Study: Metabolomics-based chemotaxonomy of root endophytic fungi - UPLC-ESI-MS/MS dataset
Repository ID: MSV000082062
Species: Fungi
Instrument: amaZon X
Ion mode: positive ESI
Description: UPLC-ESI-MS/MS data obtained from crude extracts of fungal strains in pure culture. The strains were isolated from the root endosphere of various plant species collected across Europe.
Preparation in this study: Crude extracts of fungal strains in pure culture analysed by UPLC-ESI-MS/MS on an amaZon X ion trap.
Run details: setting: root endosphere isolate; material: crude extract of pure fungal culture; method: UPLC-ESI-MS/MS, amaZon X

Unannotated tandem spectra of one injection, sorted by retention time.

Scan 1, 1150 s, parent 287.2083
269.1673 : 999 / 175.1297 : 548 / 161.1028 : 336 / 123.1421 : 264 / 203.1026 : 216 / 189.0875 : 198 / 213.1317 : 194 / 257.2307 : 178 / 163.0875 : 132 / 263.7862 : 128

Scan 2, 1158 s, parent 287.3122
269.2197 : 999 / 175.0925 : 357 / 270.1582 : 274 / 203.1095 : 265 / 257.2451 : 205 / 161.1200 : 202 / 189.1088 : 168 / 217.1428 : 113 / 213.1204 : 108 / 121.0558 : 101

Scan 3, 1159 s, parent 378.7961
253.1642 : 999 / 159.1480 : 779 / 295.1866 : 519 / 171.1737 : 466 / 145.1415 : 379 / 269.1551 : 360 / 309.2408 : 360 / 201.1524 : 332 / 157.0367 : 301 / 251.2012 : 257

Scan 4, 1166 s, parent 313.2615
247.2034 : 999 / 265.3045 : 764 / 311.2408 : 640 / 285.1221 : 598 / 268.1341 : 565 / 295.2578 : 551 / 135.1200 : 537 / 290.8675 : 417 / 237.1088 : 415 / 107.1064 : 401

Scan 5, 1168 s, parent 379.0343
253.1750 : 999 / 159.1021 : 709 / 309.2371 : 687 / 157.1059 : 604 / 295.1948 : 509 / 145.0760 : 455 / 197.1211 : 451 / 171.1215 : 424 / 348.2718 : 365 / 213.1915 : 364
